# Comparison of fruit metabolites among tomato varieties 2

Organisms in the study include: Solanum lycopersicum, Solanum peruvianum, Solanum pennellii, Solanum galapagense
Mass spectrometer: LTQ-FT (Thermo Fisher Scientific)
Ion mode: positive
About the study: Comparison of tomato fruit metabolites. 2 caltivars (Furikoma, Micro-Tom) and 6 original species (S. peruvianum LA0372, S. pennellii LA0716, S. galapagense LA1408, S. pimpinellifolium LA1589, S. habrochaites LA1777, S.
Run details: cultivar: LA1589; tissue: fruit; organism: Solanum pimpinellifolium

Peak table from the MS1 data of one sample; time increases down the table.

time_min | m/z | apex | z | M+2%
12.95 | 570.203 | 4.0e4 | - | -
12.95 | 408.186 | 3.5e4 | - | -
12.95 | 575.158 | 3.0e4 | - | -
12.95 | 577.135 | 2.7e4 | - | -
12.95 | 591.133 | 2.5e4 | - | -
12.95 | 354.122 | 1.6e4 | - | -
12.95 | 299.074 | 1.5e4 | - | -
12.98 | 315.048 | 4.7e4 | - | -
12.98 | 553.168 | 3.7e4 | - | -
12.98 | 564.175 | 2.6e4 | - | -
12.98 | 596.201 | 2.0e4 | - | -
12.98 | 948.959 | 1.6e4 | - | -
12.98 | 609.310 | 4.2e3 | - | -
13.01 | 224.186 | 1.1e4 | - | -
13.04 | 288.090 | 3.8e4 | - | -
13.04 | 469.353 | 1.8e4 | - | -
13.04 | 1103.701 | 1.1e4 | - | -
13.07 | 286.092 | 2.3e4 | - | -
13.07 | 142.098 | 2.0e4 | - | -
13.07 | 368.155 | 1.5e4 | - | -
13.07 | 609.240 | 4.2e3 | - | -
13.10 | 377.041 | 4.7e4 | - | -
13.10 | 318.100 | 3.5e4 | - | -
13.10 | 540.143 | 2.0e4 | - | -
13.10 | 235.184 | 4.8e3 | - | -
13.13 | 285.083 | 4.6e4 | - | -
13.13 | 198.185 | 1.5e4 | - | -
13.13 | 810.879 | 1.0e4 | - | -
13.16 | 236.184 | 3.3e4 | - | -
13.16 | 466.192 | 1.4e4 | - | -
13.16 | 143.118 | 1.2e4 | - | -
13.16 | 541.280 | 1.1e4 | - | -
13.16 | 474.244 | 8.2e3 | - | -
13.19 | 352.160 | 3.8e4 | - | -
13.19 | 226.057 | 2.3e4 | - | -
13.19 | 388.109 | 2.2e4 | - | -
13.19 | 239.212 | 8.5e3 | - | -
13.22 | 540.612 | 3.1e4 | - | -
13.22 | 620.212 | 1.9e4 | - | -
13.22 | 636.206 | 1.9e4 | - | -
13.22 | 336.311 | 1.6e4 | - | -
13.22 | 195.088 | 1.6e4 | - | -
13.22 | 281.123 | 1.5e4 | - | -
13.22 | 448.127 | 1.4e4 | - | -
13.22 | 812.418 | 7.2e3 | - | -
13.22 | 1102.662 | 6.9e3 | - | -
13.25 | 842.286 | 1.5e4 | - | -
13.25 | 539.617 | 1.2e4 | - | -
13.25 | 1119.725 | 9.6e3 | - | -
13.28 | 609.270 | 6.1e4 | 1 | -
13.28 | 298.115 | 3.6e4 | - | -
13.28 | 609.291 | 2.8e4 | - | -
13.28 | 294.264 | 2.6e4 | - | -
13.28 | 648.207 | 1.6e4 | - | -
13.28 | 310.059 | 8.7e3 | - | -
13.28 | 359.750 | 8.6e3 | - | -
13.31 | 378.039 | 2.2e4 | - | -
13.31 | 376.042 | 2.1e4 | - | -
13.31 | 469.354 | 2.1e4 | - | -
13.31 | 369.139 | 1.5e4 | - | -
13.34 | 350.090 | 6.8e4 | - | -
13.34 | 318.101 | 4.4e4 | - | -
13.34 | 818.411 | 1.4e4 | - | -
13.34 | 276.054 | 1.3e4 | - | -
13.34 | 391.284 | 9.3e3 | - | -
13.34 | 378.043 | 5.9e3 | - | -
13.39 | 406.128 | 3.2e4 | - | -
13.39 | 195.088 | 1.7e4 | - | -
13.39 | 207.159 | 1.2e4 | - | -
13.39 | 143.118 | 9.5e3 | - | -
13.42 | 542.193 | 6.1e4 | - | -
13.42 | 294.264 | 2.6e4 | - | -
13.42 | 443.159 | 1.8e4 | - | -
13.42 | 198.185 | 1.5e4 | - | -
13.42 | 236.114 | 4.1e3 | - | -
13.45 | 810.432 | 1.4e4 | - | -
13.45 | 1123.677 | 9.9e3 | - | -
13.45 | 612.208 | 7.5e3 | - | -
13.47 | 346.149 | 5.2e4 | - | -
13.47 | 379.038 | 4.6e4 | - | -
13.47 | 266.233 | 2.6e4 | - | -
13.47 | 382.029 | 1.1e4 | - | -
13.47 | 610.294 | 1.0e4 | - | -
13.50 | 620.212 | 6.7e4 | - | -
13.50 | 173.128 | 1.6e4 | - | -
13.53 | 810.397 | 2.9e4 | - | -
13.56 | 218.129 | 4.0e4 | - | -
13.56 | 434.122 | 1.8e4 | - | -
13.59 | 298.114 | 3.7e4 | - | -
13.59 | 377.035 | 4.2e3 | - | -
13.62 | 631.198 | 4.2e4 | - | -
13.62 | 464.158 | 2.8e4 | - | -
13.62 | 540.938 | 5.2e3 | - | -
13.65 | 267.144 | 2.4e4 | - | -
13.65 | 288.054 | 2.0e4 | - | -
13.65 | 380.042 | 6.8e3 | - | -
13.67 | 208.100 | 2.6e4 | - | -
13.67 | 390.085 | 2.2e4 | - | -
13.67 | 207.159 | 1.6e4 | - | -
13.67 | 308.000 | 1.2e4 | - | -
13.67 | 377.996 | 4.1e3 | - | -
13.70 | 142.097 | 2.5e4 | - | -
13.70 | 376.042 | 1.8e4 | - | -
13.72 | 609.270 | 6.2e4 | - | -
13.72 | 470.357 | 7.5e3 | - | -
13.75 | 370.153 | 3.4e4 | - | -
13.75 | 143.118 | 1.2e4 | - | -
13.75 | 1139.650 | 9.3e3 | - | -
13.77 | 266.233 | 2.4e4 | - | -
13.77 | 680.219 | 2.2e4 | - | -
13.77 | 355.102 | 1.0e4 | - | -
13.80 | 409.110 | 3.1e4 | - | -
13.80 | 388.181 | 2.5e4 | - | -
13.80 | 171.076 | 1.8e4 | - | -
13.80 | 369.139 | 1.6e4 | - | -
13.83 | 580.169 | 6.8e4 | - | -
13.83 | 1118.720 | 1.6e4 | 1 | -
13.83 | 612.207 | 9.4e3 | - | -
13.86 | 251.139 | 3.7e4 | - | -
13.86 | 279.101 | 2.0e4 | - | -
13.86 | 323.127 | 1.9e4 | - | -
13.89 | 378.039 | 2.0e4 | - | -
13.92 | 266.232 | 2.2e4 | - | -
13.95 | 434.147 | 7.7e4 | - | -
13.95 | 566.153 | 5.4e4 | - | -
13.97 | 611.286 | 2.4e4 | - | -
13.97 | 208.100 | 2.3e4 | - | -
13.97 | 328.139 | 1.7e4 | - | -
14.00 | 625.803 | 3.0e4 | 2 | -
14.03 | 377.041 | 4.9e4 | 1 | -
14.03 | 443.212 | 3.9e4 | - | -
14.03 | 266.232 | 2.2e4 | - | -
14.03 | 376.043 | 2.2e4 | - | -
14.03 | 382.029 | 1.0e4 | - | -
14.06 | 474.154 | 5.7e4 | - | -
14.06 | 346.149 | 1.2e4 | - | -
14.06 | 541.281 | 1.1e4 | - | -
14.06 | 143.118 | 1.1e4 | - | -
14.06 | 236.114 | 6.9e3 | - | -
14.09 | 195.088 | 1.2e4 | - | -
14.12 | 464.133 | 1.4e4 | - | -
14.12 | 198.185 | 1.4e4 | - | -
14.15 | 208.115 | 8.1e4 | - | -
14.23 | 466.169 | 4.0e4 | - | -
14.26 | 414.284 | 8.4e4 | - | -
14.26 | 378.025 | 2.1e4 | - | -
14.29 | 566.152 | 5.2e4 | - | -
14.29 | 550.157 | 4.5e4 | - | -
14.34 | 346.149 | 2.5e4 | - | -
14.34 | 171.076 | 1.3e4 | - | -
14.37 | 276.053 | 3.2e4 | - | -
14.40 | 249.206 | 3.2e4 | - | -
14.42 | 379.038 | 5.7e4 | - | -
14.45 | 308.000 | 1.1e4 | - | -
14.45 | 252.217 | 9.4e3 | - | -
14.48 | 143.118 | 1.2e4 | - | -
14.48 | 198.185 | 1.2e4 | - | -
14.48 | 324.207 | 8.3e3 | - | -
14.51 | 266.162 | 1.9e4 | - | -
14.51 | 227.103 | 1.0e4 | - | -
14.54 | 279.134 | 1.0e4 | - | -
14.57 | 332.116 | 3.6e4 | - | -
14.57 | 561.238 | 3.0e4 | - | -
14.57 | 235.111 | 2.8e4 | - | -
14.57 | 539.614 | 1.1e4 | - | -
14.57 | 551.351 | 8.3e3 | - | -
14.57 | 540.603 | 6.4e3 | - | -
14.60 | 294.264 | 2.7e4 | - | -
14.60 | 1103.699 | 1.2e4 | - | -
14.60 | 539.626 | 1.2e4 | - | -
14.60 | 610.294 | 9.7e3 | - | -
14.63 | 541.281 | 1.2e4 | - | -
14.63 | 359.749 | 9.5e3 | - | -
14.63 | 810.432 | 9.0e3 | - | -
14.63 | 378.045 | 5.4e3 | - | -
14.66 | 759.233 | 2.0e4 | - | -
14.66 | 309.998 | 8.7e3 | - | -
14.69 | 220.118 | 2.0e4 | - | -
14.69 | 346.149 | 1.9e4 | - | -
14.69 | 198.185 | 1.4e4 | - | -
14.69 | 252.217 | 1.3e4 | - | -
14.69 | 207.159 | 1.1e4 | - | -
14.72 | 142.097 | 4.1e4 | - | -
14.72 | 766.233 | 3.5e4 | - | -
14.72 | 266.232 | 3.1e4 | - | -
14.72 | 1101.662 | 6.5e3 | - | -
14.75 | 251.138 | 6.3e4 | - | -
14.75 | 203.139 | 4.5e4 | - | -
14.75 | 752.216 | 2.9e4 | - | -
14.75 | 381.035 | 1.5e4 | - | -
14.75 | 171.076 | 1.3e4 | - | -
14.78 | 412.120 | 7.1e4 | - | -
14.78 | 609.299 | 9.2e3 | - | -
14.81 | 556.217 | 5.2e4 | - | -
14.81 | 382.029 | 1.0e4 | - | -
14.81 | 810.934 | 9.9e3 | - | -
14.81 | 1123.676 | 8.6e3 | - | -
14.84 | 575.291 | 7.6e4 | - | -
14.84 | 312.165 | 5.6e4 | - | -
14.84 | 237.160 | 2.8e4 | - | -
